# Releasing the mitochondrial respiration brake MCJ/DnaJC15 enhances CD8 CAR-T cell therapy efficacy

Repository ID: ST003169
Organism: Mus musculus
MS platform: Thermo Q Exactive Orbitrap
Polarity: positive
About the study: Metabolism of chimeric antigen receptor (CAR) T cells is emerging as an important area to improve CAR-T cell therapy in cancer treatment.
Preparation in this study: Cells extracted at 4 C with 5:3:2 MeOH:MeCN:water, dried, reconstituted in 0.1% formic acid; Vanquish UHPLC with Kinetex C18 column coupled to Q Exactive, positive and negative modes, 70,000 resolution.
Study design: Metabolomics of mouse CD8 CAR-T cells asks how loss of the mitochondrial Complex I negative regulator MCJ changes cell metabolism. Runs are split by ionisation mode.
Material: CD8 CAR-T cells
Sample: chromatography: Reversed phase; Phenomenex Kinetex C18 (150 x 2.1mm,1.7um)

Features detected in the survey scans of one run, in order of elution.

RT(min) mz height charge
2.15 763.596 4.5e4 -
2.15 242.211 4.2e4 -
2.15 868.533 3.9e4 -
2.16 646.408 1.6e5 1
2.16 432.238 1.3e5 -
2.16 199.180 1.0e5 -
2.16 100.510 4.0e4 -
2.16 740.559 4.0e4 -
2.16 374.327 6.7e5 1
2.16 415.211 2.0e5 -
2.16 372.311 1.2e5 -
2.16 277.144 1.1e5 -
2.16 177.127 7.5e4 -
2.16 241.180 6.6e4 -
2.16 452.249 4.7e4 -
2.16 295.154 4.1e4 -
2.16 249.206 7.2e5 1
2.16 271.188 3.8e5 1
2.16 295.190 2.8e5 -
2.16 235.133 2.2e5 -
2.16 255.195 1.3e5 -
2.16 266.233 9.6e4 -
2.16 262.178 7.5e4 -
2.16 177.055 7.4e4 -
2.16 294.264 6.5e4 -
2.16 173.154 6.1e4 -
2.16 396.259 6.0e4 -
2.16 317.136 4.8e4 -
2.17 240.196 5.6e5 1
2.17 172.170 4.7e5 1
2.17 243.159 1.0e5 -
2.17 316.285 6.7e4 -
2.17 378.212 5.8e4 -
2.17 460.270 4.5e4 -
2.17 308.243 3.7e4 -
2.18 823.568 4.9e4 -
2.18 245.714 4.9e4 -
2.18 149.023 1.2e5 -
2.18 637.468 7.5e4 -
2.18 391.305 6.1e4 -
2.18 315.120 6.0e4 -
2.18 529.382 5.5e4 -
2.18 573.408 5.3e4 -
2.18 566.346 4.2e4 -
2.18 300.253 4.1e4 -
2.19 265.141 9.7e4 -
2.19 373.295 6.5e4 -
2.19 681.495 5.5e4 -
2.19 239.201 4.4e4 -
2.19 201.185 5.4e4 -
2.19 407.756 5.2e4 -
2.19 233.154 5.2e4 -
2.19 275.128 4.1e4 -
2.19 167.999 3.8e4 -
2.20 179.107 7.1e5 1
2.20 616.463 6.8e4 -
2.20 318.191 6.3e4 -
2.20 637.970 5.7e4 -
2.20 424.242 4.9e4 -
2.20 200.972 4.1e4 -
2.20 659.983 4.0e4 -
2.20 328.248 4.0e4 -
2.20 639.407 3.6e4 -
2.20 89.731 3.5e5 -
2.20 283.190 1.5e5 -
2.20 498.400 6.0e4 -
2.20 183.174 5.3e4 -
2.20 300.217 5.2e4 -
2.20 834.533 4.3e4 -
2.20 207.138 3.8e4 -
2.20 393.330 3.8e4 -
2.20 305.172 5.7e4 -
2.20 690.435 4.0e4 -
2.20 507.369 3.9e4 -
2.21 263.082 1.7e5 -
2.21 153.127 8.0e4 -
2.21 249.185 6.9e4 -
2.21 183.138 5.7e4 -
2.21 250.217 4.7e4 -
2.21 716.450 4.5e4 -
2.21 349.295 3.9e4 -
2.21 83.061 7.3e5 -
2.21 113.071 4.4e5 -
2.21 209.190 3.7e5 1
2.21 212.201 1.5e5 -
2.21 413.324 6.4e4 -
2.21 99.013 6.0e4 -
2.21 256.227 5.8e4 -
2.21 338.254 5.3e4 -
2.21 311.222 4.7e4 -
2.21 128.904 3.7e4 -
2.22 258.279 2.5e5 1
2.22 371.327 2.2e5 1
2.22 191.143 2.0e5 -
2.22 410.348 7.4e4 -
2.22 251.201 6.1e4 -
2.22 500.380 5.6e4 -
2.22 254.248 4.8e4 -
2.22 336.278 4.2e4 -
2.22 844.604 3.8e4 -
